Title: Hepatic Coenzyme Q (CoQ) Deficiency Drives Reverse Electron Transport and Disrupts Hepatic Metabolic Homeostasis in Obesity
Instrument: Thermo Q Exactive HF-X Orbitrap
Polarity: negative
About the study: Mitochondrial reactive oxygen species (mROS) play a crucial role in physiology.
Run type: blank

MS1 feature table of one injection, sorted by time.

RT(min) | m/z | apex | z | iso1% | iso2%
3.08 | 115.076 | 5.3e4 | - | - | -
3.08 | 180.942 | 5.1e4 | - | - | -
3.08 | 392.938 | 1.7e4 | - | - | -
3.08 | 181.960 | 1.4e4 | - | - | -
3.08 | 78.967 | 9.0e3 | - | - | -
3.08 | 197.093 | 8.5e3 | - | - | -
3.08 | 140.997 | 8.4e3 | - | - | -
3.10 | 468.924 | 2.0e4 | - | - | -
3.10 | 161.884 | 1.5e4 | - | - | -
3.10 | 356.943 | 1.4e4 | - | - | -
3.10 | 141.092 | 1.3e4 | - | - | -
3.10 | 80.012 | 6.2e3 | - | - | -
3.13 | 251.839 | 2.8e4 | - | - | -
3.13 | 180.935 | 1.2e4 | - | - | -
3.13 | 130.088 | 9.4e3 | - | - | -
3.13 | 244.918 | 8.4e3 | - | - | -
3.13 | 257.974 | 8.1e3 | - | - | -
3.15 | 255.771 | 1.7e4 | - | - | -
3.15 | 217.178 | 1.5e4 | - | - | -
3.15 | 132.952 | 1.5e4 | - | - | -
3.15 | 134.951 | 1.2e4 | - | - | -
3.15 | 141.110 | 1.2e4 | - | - | -
3.15 | 105.046 | 6.3e3 | - | - | -
3.15 | 94.998 | 5.6e3 | - | - | -
3.17 | 134.923 | 1.2e4 | - | - | -
3.17 | 139.015 | 1.1e4 | - | - | -
3.17 | 187.840 | 1.1e4 | - | - | -
3.17 | 212.075 | 1.0e4 | - | - | -
3.17 | 213.186 | 9.5e3 | - | - | -
3.17 | 106.041 | 6.1e3 | - | - | -
3.19 | 450.980 | 2.0e4 | - | - | -
3.19 | 139.916 | 1.7e4 | - | - | -
3.19 | 122.022 | 1.7e4 | - | - | -
3.19 | 376.907 | 1.6e4 | - | - | -
3.19 | 206.950 | 1.2e4 | - | - | -
3.19 | 159.066 | 1.2e4 | - | - | -
3.19 | 189.140 | 1.1e4 | - | - | -
3.19 | 143.023 | 1.1e4 | - | - | -
3.22 | 352.929 | 1.7e4 | - | - | -
3.22 | 166.016 | 1.1e4 | - | - | -
3.22 | 219.010 | 1.1e4 | - | - | -
3.22 | 278.711 | 1.1e4 | - | - | -
3.22 | 150.112 | 9.6e3 | - | - | -
3.24 | 387.026 | 5.5e4 | - | - | -
3.24 | 176.817 | 5.2e4 | - | - | -
3.24 | 182.922 | 5.1e4 | - | - | -
3.24 | 216.924 | 3.0e4 | - | - | -
3.24 | 201.855 | 2.4e4 | - | - | -
3.24 | 203.853 | 2.4e4 | - | - | -
3.24 | 427.019 | 2.2e4 | - | - | -
3.24 | 568.977 | 2.0e4 | - | - | -
3.24 | 510.935 | 2.0e4 | - | - | -
3.24 | 254.811 | 1.7e4 | - | - | -
3.24 | 469.029 | 1.6e4 | - | - | -
3.24 | 231.979 | 1.6e4 | - | - | -
3.24 | 256.809 | 1.5e4 | - | - | -
3.24 | 358.946 | 1.4e4 | - | - | -
3.24 | 163.882 | 1.2e4 | - | - | -
3.24 | 168.030 | 1.1e4 | - | - | -
3.26 | 238.877 | 5.1e4 | - | - | -
3.26 | 444.963 | 4.4e4 | - | - | -
3.26 | 410.988 | 4.1e4 | - | - | -
3.26 | 138.965 | 3.7e4 | - | - | -
3.26 | 217.062 | 3.1e4 | - | - | -
3.26 | 92.977 | 3.0e4 | - | - | -
3.26 | 267.091 | 2.3e4 | - | - | -
3.26 | 132.896 | 2.3e4 | - | - | -
3.26 | 214.985 | 2.2e4 | - | - | -
3.26 | 252.890 | 2.2e4 | - | - | -
3.26 | 526.966 | 1.9e4 | - | - | -
3.26 | 248.847 | 1.9e4 | - | - | -
3.26 | 137.927 | 1.8e4 | - | - | -
3.26 | 218.922 | 1.5e4 | - | - | -
3.26 | 290.971 | 1.4e4 | - | - | -
3.26 | 216.887 | 1.2e4 | - | - | -
3.26 | 240.876 | 9.6e3 | - | - | -
3.26 | 134.047 | 7.4e3 | - | - | -
3.28 | 83.025 | 4.1e4 | - | - | -
3.28 | 116.899 | 1.2e4 | - | - | -
3.28 | 121.014 | 1.1e4 | - | - | -
3.28 | 137.987 | 7.6e3 | - | - | -
3.31 | 137.918 | 4.0e4 | - | - | -
3.31 | 135.929 | 2.9e4 | - | - | -
3.31 | 503.005 | 1.9e4 | - | - | -
3.31 | 270.893 | 1.8e4 | - | - | -
3.31 | 253.773 | 1.5e4 | - | - | -
3.31 | 225.900 | 1.4e4 | - | - | -
3.31 | 292.946 | 1.2e4 | - | - | -
3.31 | 134.808 | 1.1e4 | - | - | -
3.31 | 141.037 | 9.5e3 | - | - | -
3.31 | 129.889 | 7.1e3 | - | - | -
3.33 | 133.077 | 4.9e4 | - | - | -
3.33 | 456.995 | 4.8e4 | - | - | -
3.33 | 428.932 | 4.5e4 | - | - | -
3.33 | 416.976 | 4.2e4 | - | - | -
3.33 | 171.139 | 4.0e4 | - | - | -
3.33 | 238.757 | 3.9e4 | - | - | -
3.33 | 414.985 | 3.6e4 | - | - | -
3.33 | 141.078 | 3.0e4 | - | - | -
3.33 | 216.946 | 2.9e4 | - | - | -
